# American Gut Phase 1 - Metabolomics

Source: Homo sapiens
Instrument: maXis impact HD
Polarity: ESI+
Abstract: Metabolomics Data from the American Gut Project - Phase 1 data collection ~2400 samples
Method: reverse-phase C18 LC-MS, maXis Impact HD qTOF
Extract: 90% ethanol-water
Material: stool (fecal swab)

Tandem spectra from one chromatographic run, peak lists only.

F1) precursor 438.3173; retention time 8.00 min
-----
311.2961 [999]
98.9853 [489]
267.2715 [333]
419.3856 [237]
111.1153 [209]
133.0848 [156]
95.0850 [149]
420.3770 [149]
135.1095 [117]
116.9960 [110]
-----

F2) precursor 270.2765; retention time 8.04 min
-----
270.2778 [999]
268.2030 [50]
210.2294 [47]
125.1324 [45]
268.2976 [43]
85.1025 [42]
-----

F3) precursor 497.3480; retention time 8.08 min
-----
497.3462 [999]
311.2952 [456]
223.1459 [51]
495.5704 [38]
151.0800 [37]
381.3206 [31]
307.2169 [30]
494.5644 [29]
495.4073 [29]
495.3391 [24]
-----

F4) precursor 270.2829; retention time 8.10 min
-----
270.2801 [999]
84.0820 [150]
246.8889 [101]
254.2493 [94]
264.1303 [70]
137.1316 [63]
156.0148 [59]
179.1391 [59]
-----

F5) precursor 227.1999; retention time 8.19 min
-----
227.2004 [999]
109.1039 [75]
167.1720 [69]
192.2188 [64]
100.1146 [44]
-----

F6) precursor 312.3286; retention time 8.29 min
-----
312.3262 [999]
310.2991 [48]
142.9397 [32]
171.1093 [28]
129.9799 [27]
97.1023 [20]
190.1056 [20]
276.3309 [18]
268.2916 [15]
301.2051 [15]
-----

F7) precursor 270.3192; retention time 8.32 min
-----
270.3168 [999]
85.1025 [188]
169.1942 [109]
156.0044 [70]
157.0816 [70]
164.1105 [61]
217.1979 [57]
116.1085 [54]
230.1385 [54]
-----

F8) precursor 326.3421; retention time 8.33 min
-----
326.3383 [999]
284.2929 [138]
324.3238 [101]
200.2294 [59]
230.8184 [54]
145.1024 [43]
208.1495 [43]
324.2856 [40]
171.1245 [34]
229.1959 [31]
-----

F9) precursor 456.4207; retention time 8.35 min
-----
456.4213 [999]
454.4234 [135]
433.2053 [133]
453.4218 [128]
270.3154 [71]
123.1141 [65]
187.0639 [46]
440.4011 [45]
225.1625 [38]
199.1686 [36]
-----

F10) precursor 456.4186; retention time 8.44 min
-----
456.4193 [999]
171.1395 [214]
227.1983 [136]
453.4158 [66]
441.3968 [55]
439.4164 [39]
454.4253 [34]
440.4127 [33]
438.4120 [29]
371.2485 [28]
-----

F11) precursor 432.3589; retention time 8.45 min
-----
432.3596 [999]
191.1061 [784]
98.9854 [389]
189.0888 [174]
151.0773 [150]
164.0809 [136]
135.0795 [125]
430.3956 [107]
192.1087 [99]
152.0811 [83]
-----

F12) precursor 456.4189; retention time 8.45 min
-----
456.4189 [999]
171.1363 [107]
227.2027 [78]
453.4189 [59]
97.1000 [38]
437.4419 [31]
454.4221 [31]
439.3893 [29]
445.8089 [29]
165.0938 [25]
-----

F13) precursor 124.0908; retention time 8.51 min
-----
124.0872 [999]
83.0606 [12]
-----

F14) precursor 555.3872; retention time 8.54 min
-----
555.3877 [999]
311.2928 [25]
89.0599 [22]
227.2037 [22]
465.3487 [20]
117.0903 [19]
441.3669 [16]
552.5117 [15]
460.3706 [15]
120.0817 [14]
-----

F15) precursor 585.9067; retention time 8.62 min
-----
227.2003 [999]
585.9048 [347]
173.1523 [308]
175.1337 [287]
228.2045 [242]
255.2325 [222]
117.0890 [207]
86.0610 [201]
199.1712 [190]
311.2886 [184]
-----

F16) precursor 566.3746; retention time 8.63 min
-----
227.2002 [999]
566.3730 [952]
310.3134 [129]
282.2782 [120]
312.3003 [101]
311.2895 [92]
564.3913 [78]
175.1522 [74]
199.1693 [70]
283.2719 [70]
-----

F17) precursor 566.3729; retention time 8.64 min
-----
566.3723 [999]
227.1989 [434]
310.3099 [98]
228.2024 [77]
309.2794 [63]
563.9077 [52]
199.1694 [48]
282.2849 [47]
563.3885 [41]
311.2886 [34]
-----

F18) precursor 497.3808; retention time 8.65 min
-----
497.3818 [999]
160.0768 [221]
494.5668 [110]
98.9855 [70]
495.5734 [45]
482.4495 [31]
177.1004 [29]
97.0999 [28]
482.4775 [24]
439.2493 [22]
-----

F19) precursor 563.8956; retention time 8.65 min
-----
227.2002 [999]
311.2933 [285]
563.8965 [279]
228.2049 [244]
310.3109 [198]
282.2779 [183]
562.3461 [178]
117.0890 [139]
560.4775 [126]
561.3322 [109]
-----

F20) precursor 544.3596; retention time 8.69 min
-----
544.3608 [999]
227.1996 [224]
215.1465 [86]
228.2031 [78]
542.3701 [69]
230.8413 [63]
311.2994 [53]
142.0274 [51]
255.2346 [45]
541.4339 [45]
-----

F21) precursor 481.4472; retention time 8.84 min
-----
481.4538 [999]
479.4423 [286]
98.9843 [96]
435.3555 [85]
325.2625 [79]
191.1148 [74]
466.4311 [68]
196.2115 [66]
212.0475 [66]
342.3086 [59]
-----

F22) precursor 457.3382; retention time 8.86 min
-----
454.4268 [999]
217.1545 [903]
439.3905 [884]
147.1152 [864]
441.8973 [749]
210.9417 [730]
103.0757 [634]
201.1595 [595]
207.0572 [595]
175.1299 [557]
-----

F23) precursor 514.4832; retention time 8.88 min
-----
496.4683 [999]
497.4778 [621]
514.4871 [595]
512.5014 [261]
224.2360 [258]
242.2475 [206]
511.3951 [149]
256.2644 [130]
498.4675 [94]
149.1382 [83]
-----

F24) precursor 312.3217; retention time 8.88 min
-----
312.3249 [999]
137.1022 [83]
270.2729 [65]
296.3221 [58]
139.1088 [56]
212.1031 [56]
215.2213 [56]
186.8871 [51]
165.0899 [49]
272.2925 [46]
-----

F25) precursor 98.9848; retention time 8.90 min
-----
98.9851 [999]
98.0719 [107]
99.0796 [65]
99.0929 [53]
-----

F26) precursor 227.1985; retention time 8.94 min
-----
227.2005 [999]
97.1018 [67]
97.0402 [55]
129.0953 [44]
114.0566 [40]
-----

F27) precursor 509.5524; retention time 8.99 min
-----
509.5496 [999]
227.1965 [175]
284.2931 [154]
256.2609 [153]
257.2672 [111]
236.2344 [79]
108.0835 [61]
494.4445 [55]
507.4778 [50]
228.2035 [49]
-----

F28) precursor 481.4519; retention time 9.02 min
-----
481.4487 [999]
98.9859 [123]
479.4363 [117]
479.3235 [74]
435.3563 [73]
402.7857 [61]
163.1451 [57]
284.2978 [52]
325.2650 [52]
133.0826 [51]
-----

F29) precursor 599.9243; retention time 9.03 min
-----
227.2009 [999]
255.2286 [367]
199.1740 [344]
256.2342 [296]
227.1606 [182]
228.1993 [170]
166.1122 [142]
143.1091 [134]
167.1052 [134]
369.2261 [134]
-----

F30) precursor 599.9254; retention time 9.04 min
-----
255.2317 [999]
227.1991 [742]
597.4539 [348]
283.2630 [195]
137.0986 [187]
228.1745 [166]
498.4831 [149]
293.2216 [145]
217.1454 [141]
596.4253 [141]
-----

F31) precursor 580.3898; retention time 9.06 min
-----
580.3852 [999]
227.1983 [267]
255.2315 [152]
578.4248 [105]
175.1349 [89]
313.2002 [86]
577.4795 [86]
273.1834 [85]
429.2885 [83]
561.4813 [74]
-----

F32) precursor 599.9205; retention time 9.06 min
-----
227.1984 [999]
255.2298 [928]
597.4571 [844]
117.0898 [666]
369.2215 [666]
121.0987 [630]
597.4252 [535]
284.2974 [500]
171.1396 [488]
144.0762 [476]
-----

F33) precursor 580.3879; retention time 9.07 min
-----
580.3888 [999]
227.1988 [168]
255.2314 [102]
578.4030 [59]
186.1286 [53]
282.2804 [49]
577.9178 [36]
577.4850 [35]
117.0890 [34]
177.1103 [34]
-----

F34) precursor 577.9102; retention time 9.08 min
-----
255.2297 [999]
117.0906 [942]
227.1990 [694]
175.1336 [645]
577.9072 [531]
559.4672 [358]
575.3658 [337]
99.0824 [333]
228.2040 [322]
575.4119 [298]
-----

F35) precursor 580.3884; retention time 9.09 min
-----
580.3909 [999]
227.1978 [253]
282.2807 [150]
273.1886 [76]
255.2288 [75]
559.4705 [69]
577.8896 [61]
560.4764 [57]
563.5629 [57]
267.1786 [56]
-----

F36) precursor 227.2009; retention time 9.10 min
-----
227.2022 [999]
126.0923 [115]
186.1154 [86]
123.0717 [78]
169.1571 [69]
111.1168 [60]
146.1068 [60]
185.2090 [55]
-----

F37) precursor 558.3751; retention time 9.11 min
-----
558.3787 [999]
227.2015 [189]
124.0877 [140]
556.4038 [117]
87.0464 [92]
234.1742 [84]
255.2318 [82]
125.0803 [74]
556.5312 [56]
313.2758 [52]
-----

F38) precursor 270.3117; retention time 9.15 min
-----
263.9869 [999]
85.1032 [972]
231.1431 [621]
89.0636 [540]
211.1643 [459]
-----

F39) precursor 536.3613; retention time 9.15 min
-----
536.3641 [999]
282.2787 [308]
299.3126 [112]
184.9320 [78]
255.2325 [76]
227.2033 [74]
123.1178 [70]
361.7706 [68]
253.1720 [66]
234.9490 [64]
-----

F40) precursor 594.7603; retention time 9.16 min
-----
117.0904 [999]
175.1323 [512]
186.1222 [428]
233.1773 [281]
227.2006 [259]
99.0804 [250]
215.1445 [250]
244.1654 [217]
310.3082 [163]
262.1965 [160]
-----

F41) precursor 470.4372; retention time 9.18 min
-----
470.4394 [999]
467.4374 [280]
468.4115 [122]
109.0670 [110]
468.5307 [110]
261.1317 [107]
468.4775 [104]
165.1577 [89]
118.0579 [83]
435.4511 [83]
-----

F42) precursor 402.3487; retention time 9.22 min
-----
402.3448 [999]
137.0583 [779]
138.0667 [259]
177.0910 [250]
192.1063 [169]
150.0660 [166]
149.0952 [121]
149.0609 [113]
176.8670 [107]
191.1031 [101]
-----

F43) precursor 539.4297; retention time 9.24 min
-----
539.4295 [999]
282.2836 [237]
299.3032 [89]
282.2570 [76]
536.6243 [73]
537.5464 [66]
283.2811 [65]
283.2612 [61]
284.2981 [45]
350.7049 [45]
-----

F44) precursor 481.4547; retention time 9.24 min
-----
481.4518 [999]
479.3189 [63]
479.4448 [41]
98.9859 [29]
299.2494 [29]
473.5258 [23]
227.2003 [22]
464.3882 [21]
466.4368 [18]
151.1513 [18]
-----

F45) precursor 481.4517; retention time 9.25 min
-----
481.4527 [999]
479.3293 [93]
325.2592 [32]
144.0851 [21]
169.8360 [21]
367.3141 [21]
467.4178 [21]
267.2097 [21]
239.1547 [19]
98.9857 [17]
-----

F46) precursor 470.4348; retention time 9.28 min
-----
470.4343 [999]
467.4246 [68]
468.4316 [58]
467.5293 [32]
201.0742 [25]
271.2672 [25]
117.1356 [25]
171.1775 [25]
152.1952 [24]
453.2948 [23]
-----

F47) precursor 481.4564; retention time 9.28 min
-----
481.4514 [999]
98.9857 [48]
144.0788 [34]
479.4528 [32]
325.2572 [16]
272.7412 [16]
124.9398 [16]
466.4090 [16]
191.1569 [15]
121.0994 [15]
-----

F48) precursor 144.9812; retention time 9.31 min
-----
121.9662 [999]
131.9616 [258]
144.9810 [207]
-----

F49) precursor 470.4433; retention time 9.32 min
-----
470.4389 [999]
468.4438 [64]
467.3056 [45]
133.0772 [39]
467.5442 [36]
231.2155 [35]
207.1326 [33]
468.5432 [33]
253.1899 [31]
452.4277 [31]
-----

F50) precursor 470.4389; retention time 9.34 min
-----
470.4342 [999]
467.4441 [65]
453.4164 [53]
396.8106 [44]
468.5373 [42]
284.2552 [40]
95.0867 [36]
111.1183 [34]
467.5423 [31]
241.1919 [30]
-----

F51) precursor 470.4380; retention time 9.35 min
-----
470.4360 [999]
453.4102 [44]
467.4315 [44]
135.1232 [41]
454.4095 [33]
169.1200 [31]
467.5339 [30]
213.1710 [29]
468.4415 [29]
226.2206 [28]
-----

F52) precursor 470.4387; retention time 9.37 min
-----
470.4356 [999]
467.4457 [88]
468.4313 [88]
199.1474 [56]
467.5464 [56]
365.3123 [49]
468.5380 [41]
468.2756 [40]
468.3529 [40]
453.4135 [39]
-----

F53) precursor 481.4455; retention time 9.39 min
-----
481.4525 [999]
325.2653 [36]
299.2516 [23]
177.1428 [20]
354.3554 [19]
367.3085 [18]
386.0689 [18]
479.3184 [18]
479.4440 [18]
342.1950 [18]
-----

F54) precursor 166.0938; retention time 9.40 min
-----
166.0966 [999]
124.0873 [881]
125.0710 [55]
148.0857 [54]
84.0463 [48]
-----

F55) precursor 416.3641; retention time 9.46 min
-----
416.3643 [999]
151.0752 [873]
191.1056 [212]
150.0690 [141]
152.0804 [90]
205.1205 [75]
-----

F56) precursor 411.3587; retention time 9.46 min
-----
411.3581 [999]
109.0636 [395]
119.0838 [155]
235.1325 [125]
112.0476 [115]
112.0723 [101]
177.0978 [101]
111.1188 [95]
191.1089 [95]
123.0825 [91]
-----

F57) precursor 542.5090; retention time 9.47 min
-----
524.5056 [999]
542.5149 [945]
270.2802 [269]
252.2671 [215]
540.5380 [169]
272.2599 [134]
251.0005 [115]
506.5008 [104]
525.5055 [96]
269.2670 [83]
-----

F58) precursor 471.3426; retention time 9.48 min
-----
149.1343 [999]
104.9916 [976]
468.4072 [772]
452.4213 [681]
468.3736 [681]
328.3036 [613]
190.0893 [568]
304.1274 [568]
189.1657 [545]
469.3077 [545]
-----

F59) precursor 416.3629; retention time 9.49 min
-----
151.0753 [999]
416.3637 [859]
152.0831 [308]
177.0890 [198]
191.1069 [183]
150.0653 [141]
139.1504 [62]
414.4383 [62]
131.0858 [59]
395.4125 [59]
-----

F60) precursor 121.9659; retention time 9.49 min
-----
121.9657 [999]
121.0863 [54]
-----

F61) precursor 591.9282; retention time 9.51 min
-----
589.3420 [999]
283.2579 [851]
589.4228 [772]
284.2677 [465]
319.8654 [465]
588.8792 [465]
337.2368 [454]
279.1755 [386]
388.1843 [374]
117.0937 [363]
-----

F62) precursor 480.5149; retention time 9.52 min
-----
480.5175 [999]
98.9863 [308]
256.2693 [180]
465.3755 [128]
299.2495 [102]
435.3644 [93]
432.3862 [90]
467.4435 [90]
478.2705 [90]
201.1694 [75]
-----

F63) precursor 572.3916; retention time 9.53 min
-----
570.4117 [999]
276.2094 [410]
157.9834 [389]
481.2511 [337]
570.3297 [326]
228.2017 [315]
568.4731 [315]
569.4675 [315]
372.2293 [284]
569.4070 [284]
-----

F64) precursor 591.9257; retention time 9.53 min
-----
283.2607 [999]
227.2026 [814]
588.5494 [752]
310.3051 [740]
590.3670 [703]
589.4099 [641]
222.1366 [531]
589.3168 [506]
125.0612 [481]
357.3395 [444]
-----

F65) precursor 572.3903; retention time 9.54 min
-----
572.3881 [999]
227.2003 [159]
570.4114 [141]
551.5518 [105]
98.9835 [90]
125.1343 [84]
456.8075 [74]
569.5660 [72]
138.1324 [68]
569.4667 [64]
-----

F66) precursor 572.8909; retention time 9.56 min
-----
572.8953 [999]
285.2925 [145]
569.3093 [141]
570.4116 [138]
570.5222 [138]
233.1664 [131]
570.3268 [124]
566.7956 [118]
476.4045 [104]
527.3859 [101]
-----

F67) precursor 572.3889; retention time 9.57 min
-----
572.3922 [999]
227.2010 [182]
569.4624 [160]
552.5367 [102]
570.4420 [79]
570.3004 [71]
111.1185 [64]
268.2605 [56]
364.2545 [55]
185.1122 [53]
-----

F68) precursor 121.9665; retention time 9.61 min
-----
121.9659 [999]
122.0680 [173]
121.0809 [59]
122.0995 [53]
-----

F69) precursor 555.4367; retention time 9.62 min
-----
555.4380 [999]
553.2797 [147]
283.2698 [128]
552.6254 [107]
237.2196 [93]
85.1059 [91]
480.2630 [75]
538.4931 [70]
222.2118 [65]
553.3505 [65]
-----

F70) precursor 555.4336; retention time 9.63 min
-----
555.4372 [999]
553.4545 [146]
124.0852 [124]
553.2773 [97]
507.4782 [87]
307.1666 [78]
309.2762 [66]
487.3682 [59]
534.4972 [58]
552.3360 [58]
-----

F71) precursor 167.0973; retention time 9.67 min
-----
124.0857 [999]
149.0696 [145]
167.0983 [114]
126.0760 [92]
86.0628 [89]
124.0569 [81]
125.0698 [70]
84.0462 [53]
127.0369 [45]
-----

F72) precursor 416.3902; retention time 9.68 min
-----
416.3882 [999]
119.0860 [155]
215.1832 [150]
175.1462 [93]
187.1080 [90]
276.2307 [90]
135.1174 [87]
405.2545 [87]
137.1298 [72]
298.1732 [72]
-----

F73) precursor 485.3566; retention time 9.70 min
-----
485.3582 [999]
482.4557 [262]
483.4424 [113]
119.0101 [96]
174.1334 [90]
425.3747 [90]
466.4547 [85]
100.0777 [82]
443.2466 [76]
266.2495 [71]
-----

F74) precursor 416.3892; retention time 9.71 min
-----
416.3872 [999]
152.1043 [142]
304.2578 [142]
149.1321 [101]
151.0756 [85]
129.0559 [79]
351.1265 [76]
243.2103 [73]
177.0920 [60]
205.1184 [60]
-----

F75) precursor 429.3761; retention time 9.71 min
-----
429.3721 [999]
165.0884 [577]
427.2998 [245]
205.1222 [174]
163.1102 [144]
166.1028 [136]
421.0760 [114]
219.1291 [112]
343.1223 [95]
427.3627 [95]
-----

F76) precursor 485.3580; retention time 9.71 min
-----
485.3591 [999]
482.4558 [375]
119.0097 [236]
483.4527 [144]
465.3809 [130]
482.4035 [111]
104.9962 [103]
483.3533 [97]
109.1046 [92]
467.4161 [92]
-----

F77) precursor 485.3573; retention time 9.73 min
-----
482.4494 [999]
483.4612 [415]
411.3281 [259]
483.3040 [195]
163.1101 [188]
104.9914 [182]
482.3546 [175]
357.1422 [162]
413.3752 [162]
155.1419 [149]
-----

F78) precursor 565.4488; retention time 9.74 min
-----
565.4417 [999]
282.2808 [128]
310.3054 [97]
562.3293 [80]
458.2723 [75]
309.3143 [55]
215.1653 [49]
89.0615 [48]
98.9826 [48]
265.2575 [46]
-----

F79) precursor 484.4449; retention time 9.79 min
-----
484.4505 [999]
482.4493 [463]
481.4525 [331]
323.2465 [68]
466.4579 [55]
482.3674 [52]
82.0516 [49]
243.1922 [49]
481.5282 [49]
481.3542 [46]
-----

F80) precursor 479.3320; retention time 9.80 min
-----
98.9839 [999]
167.0731 [373]
267.1708 [316]
461.4827 [297]
90.9761 [202]
142.0708 [202]
465.3462 [183]
109.0776 [171]
253.1369 [171]
140.0708 [164]
-----

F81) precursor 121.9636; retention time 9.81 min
-----
121.9661 [999]
82.0658 [34]
103.9594 [29]
-----

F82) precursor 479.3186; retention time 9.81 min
-----
479.3232 [999]
98.9832 [523]
83.0884 [81]
439.1073 [68]
451.3635 [68]
431.2589 [64]
311.2535 [55]
462.3542 [53]
325.2851 [47]
437.3907 [47]
-----

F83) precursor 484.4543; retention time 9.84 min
-----
484.4547 [999]
481.4417 [242]
482.4540 [178]
85.1045 [77]
380.2690 [69]
465.3799 [65]
481.5525 [61]
145.1051 [52]
469.3635 [52]
467.4098 [50]
-----

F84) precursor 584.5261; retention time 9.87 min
-----
524.5063 [999]
584.5333 [578]
566.5186 [522]
525.5018 [405]
270.2817 [249]
252.2716 [215]
582.3585 [181]
506.4850 [140]
567.5253 [118]
271.2812 [106]
-----

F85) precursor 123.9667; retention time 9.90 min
-----
123.9641 [999]
83.0593 [215]
84.0541 [84]
-----

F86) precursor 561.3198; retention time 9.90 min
-----
559.3807 [999]
559.5276 [252]
282.2772 [117]
546.1529 [104]
281.2989 [92]
151.0779 [86]
109.1029 [84]
268.0636 [76]
310.3097 [74]
175.1439 [66]
-----

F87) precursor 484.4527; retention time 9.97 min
-----
484.4537 [999]
481.4495 [124]
481.2643 [100]
482.2694 [99]
467.4220 [97]
482.4521 [83]
299.2559 [68]
266.2100 [60]
482.5690 [54]
325.2814 [52]
-----

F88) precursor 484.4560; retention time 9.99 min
-----
484.4552 [999]
467.4198 [63]
299.2372 [58]
441.0199 [48]
481.4583 [46]
468.3233 [44]
482.4530 [43]
468.4231 [42]
227.1998 [39]
358.1448 [38]
-----

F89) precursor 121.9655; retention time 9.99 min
-----
121.9656 [999]
80.9407 [38]
-----

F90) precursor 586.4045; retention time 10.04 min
-----
586.4058 [999]
584.5605 [196]
341.2984 [79]
583.4022 [79]
583.8993 [77]
223.1308 [67]
566.5008 [67]
583.3614 [67]
215.1083 [64]
265.2474 [62]
-----

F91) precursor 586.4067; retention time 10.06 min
-----
586.4127 [999]
584.5556 [151]
311.2952 [136]
583.4636 [117]
566.5457 [108]
115.0775 [102]
257.1375 [99]
567.5488 [99]
199.1698 [96]
583.4095 [96]
-----

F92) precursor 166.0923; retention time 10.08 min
-----
124.0872 [999]
83.0618 [127]
148.0823 [101]
125.0907 [93]
124.0511 [67]
149.0821 [62]
149.0691 [57]
-----

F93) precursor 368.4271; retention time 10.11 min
-----
368.4256 [999]
225.8493 [97]
186.0096 [91]
327.8566 [73]
366.1907 [64]
158.9651 [55]
366.3769 [55]
366.1427 [52]
-----

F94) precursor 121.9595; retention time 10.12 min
-----
121.9660 [999]
122.0967 [54]
121.0764 [27]
-----

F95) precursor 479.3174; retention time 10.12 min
-----
477.4098 [999]
319.3316 [599]
432.3546 [450]
281.0851 [350]
344.9617 [337]
267.1657 [312]
300.2585 [312]
460.2468 [312]
97.0628 [287]
209.0889 [262]
-----

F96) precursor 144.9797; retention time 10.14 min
-----
121.9659 [999]
144.9812 [285]
131.9610 [167]
-----

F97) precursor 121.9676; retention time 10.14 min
-----
121.9661 [999]
82.9398 [23]
80.9402 [22]
106.0368 [22]
-----

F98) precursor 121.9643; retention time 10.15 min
-----
121.9660 [999]
122.0973 [197]
122.0682 [33]
-----

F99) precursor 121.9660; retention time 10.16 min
-----
121.9656 [999]
82.0643 [25]
-----

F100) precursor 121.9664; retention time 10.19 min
-----
121.9662 [999]
83.0635 [32]
-----

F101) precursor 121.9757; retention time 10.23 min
-----
103.9587 [999]
-----

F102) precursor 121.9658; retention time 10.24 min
-----
121.9666 [999]
122.0973 [64]
-----

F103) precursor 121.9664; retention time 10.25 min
-----
121.9669 [999]
103.9571 [41]
84.0659 [22]
-----

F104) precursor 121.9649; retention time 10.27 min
-----
121.9671 [999]
103.9548 [28]
-----

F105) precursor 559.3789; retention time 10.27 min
-----
559.3865 [999]
515.3321 [300]
319.2775 [206]
556.4116 [206]
516.3094 [183]
376.0107 [164]
126.0662 [155]
277.0937 [150]
226.9583 [131]
235.1597 [127]
-----

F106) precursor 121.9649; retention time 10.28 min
-----
121.9655 [999]
109.0860 [59]
103.9530 [41]
-----

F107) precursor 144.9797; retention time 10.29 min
-----
121.9661 [999]
144.9809 [301]
131.9610 [132]
-----

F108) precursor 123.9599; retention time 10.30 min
-----
83.0586 [999]
-----

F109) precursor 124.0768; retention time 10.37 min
-----
83.0623 [999]
84.0424 [648]
97.0773 [621]
107.0596 [621]
121.9579 [594]
-----

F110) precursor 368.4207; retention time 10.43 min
-----
368.4257 [999]
213.0199 [75]
105.0652 [53]
-----

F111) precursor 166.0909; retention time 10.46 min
-----
124.0838 [999]
84.0453 [469]
148.0889 [357]
125.0831 [306]
123.0924 [204]
148.0106 [184]
149.0894 [163]
-----

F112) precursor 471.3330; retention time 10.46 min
-----
471.3318 [999]
361.1982 [120]
410.1989 [77]
112.0507 [74]
428.9981 [60]
468.3042 [60]
468.4463 [57]
263.1717 [54]
353.1589 [54]
406.0082 [54]
-----

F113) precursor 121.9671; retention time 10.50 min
-----
121.9666 [999]
122.0726 [101]
122.0985 [70]
121.0591 [44]
121.9380 [34]
-----
